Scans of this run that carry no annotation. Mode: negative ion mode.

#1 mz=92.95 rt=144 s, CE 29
- big peaks (20-100%): 92.75
- small peaks (0-5%): 72.93

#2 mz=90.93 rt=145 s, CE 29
- big peaks (20-100%): 90.71
- small peaks (0-5%): 58.95; 74.95

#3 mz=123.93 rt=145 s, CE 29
- big peaks (20-100%): 61.65; 79.53
- mid-size peaks (5-20%): 104.93; 123.84
- small peaks (0-5%): 59.66; 91.05; 91.84; 92.93; 104.01

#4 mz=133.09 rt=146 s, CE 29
- big peaks (20-100%): 132.90
- mid-size peaks (5-20%): 114.97
- small peaks (0-5%): 88.87; 100.88

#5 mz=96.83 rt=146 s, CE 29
- big peaks (20-100%): 96.76
- small peaks (0-5%): 52.77

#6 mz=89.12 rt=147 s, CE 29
- big peaks (20-100%): 88.69
- mid-size peaks (5-20%): 87.91

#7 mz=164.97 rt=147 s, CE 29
- big peaks (20-100%): 78.77; 101.88; 120.73; 132.80; 136.80; 146.84; 148.85; 164.98
- mid-size peaks (5-20%): 73.72; 74.78; 83.80; 86.86; 92.27; 92.93; 100.88; 102.84; 114.91; 131.93; 134.97; 135.93; 149.88
- small peaks (0-5%): 75.75; 88.90; 99.77; 118.18; 119.21; 133.98; 147.65

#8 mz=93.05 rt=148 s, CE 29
- big peaks (20-100%): 92.78
- small peaks (0-5%): 59.93; 74.87; 90.04

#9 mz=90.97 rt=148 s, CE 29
- big peaks (20-100%): 90.73
- small peaks (0-5%): 59.07; 72.89

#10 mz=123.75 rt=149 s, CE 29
- big peaks (20-100%): 61.69; 79.74
- mid-size peaks (5-20%): 79.10; 123.84
- small peaks (0-5%): 59.75; 91.81; 92.90; 103.83; 104.84; 105.77

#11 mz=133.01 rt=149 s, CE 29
- big peaks (20-100%): 132.88
- mid-size peaks (5-20%): 114.88
- small peaks (0-5%): 88.80

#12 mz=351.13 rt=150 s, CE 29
- big peaks (20-100%): 249.08; 333.03
- mid-size peaks (5-20%): 112.85; 230.94; 250.07
- small peaks (0-5%): 154.82; 156.87; 174.79; 240.89; 242.06; 242.86; 267.14; 291.09; 315.19; 334.17

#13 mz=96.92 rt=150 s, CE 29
- big peaks (20-100%): 96.68
- small peaks (0-5%): 52.75

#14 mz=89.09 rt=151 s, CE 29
- big peaks (20-100%): 88.83
- small peaks (0-5%): 75.90

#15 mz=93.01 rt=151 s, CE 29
- big peaks (20-100%): 92.69
- small peaks (0-5%): 71.96; 73.90

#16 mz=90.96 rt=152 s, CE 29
- big peaks (20-100%): 90.71
- small peaks (0-5%): 59.91

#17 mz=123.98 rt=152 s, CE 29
- big peaks (20-100%): 61.75; 79.66; 123.90
- mid-size peaks (5-20%): 104.85
- small peaks (0-5%): 59.86; 77.66; 91.88; 103.87; 105.81

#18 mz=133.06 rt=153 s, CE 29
- big peaks (20-100%): 132.90
- small peaks (0-5%): 114.87

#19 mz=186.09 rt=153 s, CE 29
- big peaks (20-100%): 115.92; 123.94; 124.99; 140.84; 146.93; 148.01; 165.77; 166.97; 167.90
- mid-size peaks (5-20%): 89.81; 90.88; 91.85; 92.87; 111.63; 114.92; 116.88; 121.92; 122.98; 127.30; 134.85; 135.97; 141.89; 142.75; 146.00; 149.05; 154.88; 168.97; 186.12

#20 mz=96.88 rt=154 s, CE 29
- big peaks (20-100%): 96.75
- small peaks (0-5%): 52.61

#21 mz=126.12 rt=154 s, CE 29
- big peaks (20-100%): 126.02
- mid-size peaks (5-20%): 125.04

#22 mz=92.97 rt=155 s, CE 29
- big peaks (20-100%): 92.80
- small peaks (0-5%): 59.05

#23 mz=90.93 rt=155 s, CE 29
- big peaks (20-100%): 90.83
- mid-size peaks (5-20%): 89.84

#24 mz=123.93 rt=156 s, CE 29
- big peaks (20-100%): 61.82; 79.82; 123.95
- mid-size peaks (5-20%): 79.19; 104.93
- small peaks (0-5%): 78.37; 90.59; 91.76; 92.85; 103.79

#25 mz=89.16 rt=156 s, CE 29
- big peaks (20-100%): 70.90

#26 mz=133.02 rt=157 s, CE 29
- big peaks (20-100%): 133.00
- mid-size peaks (5-20%): 114.84
- small peaks (0-5%): 88.88; 118.86

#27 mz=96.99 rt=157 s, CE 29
- big peaks (20-100%): 96.70
- small peaks (0-5%): 52.57

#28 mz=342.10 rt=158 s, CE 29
- big peaks (20-100%): 161.88
- mid-size peaks (5-20%): 162.93
- small peaks (0-5%): 112.95; 118.72; 133.80

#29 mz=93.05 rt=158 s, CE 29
- big peaks (20-100%): 92.78

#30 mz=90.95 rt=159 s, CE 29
- big peaks (20-100%): 90.80
- small peaks (0-5%): 75.94; 88.86

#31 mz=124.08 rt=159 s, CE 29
- big peaks (20-100%): 61.68; 79.47; 123.90
- mid-size peaks (5-20%): 104.74
- small peaks (0-5%): 59.66; 91.75; 92.81; 103.77; 105.85

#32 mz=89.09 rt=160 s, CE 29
- big peaks (20-100%): 88.82
- mid-size peaks (5-20%): 87.83

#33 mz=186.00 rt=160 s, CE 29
- big peaks (20-100%): 91.78; 122.95; 124.04; 124.98; 140.99; 147.04; 148.00; 165.95; 166.96; 167.94
- mid-size peaks (5-20%): 88.92; 89.87; 90.84; 92.88; 102.84; 110.86; 115.94; 116.90; 121.88; 135.97; 145.04; 145.98; 149.06; 153.92; 154.80; 165.18; 169.08; 186.02

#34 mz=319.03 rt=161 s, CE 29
- big peaks (20-100%): 137.86; 181.99; 184.01
- mid-size peaks (5-20%): 183.15; 257.11; 275.05; 301.08
- small peaks (0-5%): 122.80; 134.04; 139.97; 247.26; 258.21; 302.12

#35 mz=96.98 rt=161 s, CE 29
- big peaks (20-100%): 96.65
- small peaks (0-5%): 52.77

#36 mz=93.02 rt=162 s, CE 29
- big peaks (20-100%): 92.73
- small peaks (0-5%): 59.96; 60.89; 72.88

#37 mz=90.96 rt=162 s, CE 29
- big peaks (20-100%): 90.75
- small peaks (0-5%): 59.91

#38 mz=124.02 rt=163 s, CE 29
- big peaks (20-100%): 61.68; 79.49; 123.90
- mid-size peaks (5-20%): 104.79
- small peaks (0-5%): 59.94; 90.78; 91.82; 92.91; 103.76; 105.81

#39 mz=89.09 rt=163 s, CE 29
- big peaks (20-100%): 88.79
- small peaks (0-5%): 74.95

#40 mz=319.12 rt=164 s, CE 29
- big peaks (20-100%): 137.89; 181.91; 183.98
- mid-size peaks (5-20%): 182.92; 275.01; 301.14
- small peaks (0-5%): 122.87; 139.00; 139.91; 157.03; 184.98; 247.13; 257.18; 302.08

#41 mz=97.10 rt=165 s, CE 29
- big peaks (20-100%): 52.68

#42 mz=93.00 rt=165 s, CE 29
- big peaks (20-100%): 92.78
- small peaks (0-5%): 72.94

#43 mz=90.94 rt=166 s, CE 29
- big peaks (20-100%): 90.74
- mid-size peaks (5-20%): 89.88

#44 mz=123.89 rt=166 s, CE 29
- big peaks (20-100%): 61.70; 79.66; 123.90
- mid-size peaks (5-20%): 104.83
- small peaks (0-5%): 78.61; 91.80; 92.80; 103.84

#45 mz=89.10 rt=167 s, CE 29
- big peaks (20-100%): 88.84
- small peaks (0-5%): 70.96

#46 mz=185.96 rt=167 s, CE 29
- big peaks (20-100%): 91.82; 92.85; 123.09; 123.92; 124.95; 140.95; 146.97; 148.00; 165.83; 166.78; 167.93
- mid-size peaks (5-20%): 90.70; 102.80; 103.94; 109.90; 115.84; 116.81; 121.86; 134.98; 141.81; 146.24; 148.95; 153.68; 154.86; 164.78; 168.95
- small peaks (0-5%): 87.86; 186.04

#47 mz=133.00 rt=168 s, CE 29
- big peaks (20-100%): 132.87
- mid-size peaks (5-20%): 114.84
- small peaks (0-5%): 87.92; 88.86

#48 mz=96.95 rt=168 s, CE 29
- big peaks (20-100%): 96.65
- small peaks (0-5%): 52.74

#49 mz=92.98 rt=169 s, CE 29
- big peaks (20-100%): 92.84
- small peaks (0-5%): 71.90; 89.88

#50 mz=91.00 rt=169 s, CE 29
- big peaks (20-100%): 90.77
- small peaks (0-5%): 76.91; 88.94

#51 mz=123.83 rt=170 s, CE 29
- big peaks (20-100%): 61.82; 79.21; 79.84; 123.90
- mid-size peaks (5-20%): 104.86
- small peaks (0-5%): 59.60; 61.21; 77.86; 90.83; 91.81; 92.81; 103.07; 103.79; 105.88

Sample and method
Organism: Nicotiana tabacum
Preparation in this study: Lyophilized leaf (6 mg) extracted in methanol with recovery standards on a MicroLab STAR system; split for LC and GC. LC-MS on Thermo LTQ in positive and negative ion modes.
Material: leaf
Method: LC-MS negative ion mode, Thermo LTQ
Strain: White Burley
Title: M-CMV infected Nicotiana tabacum
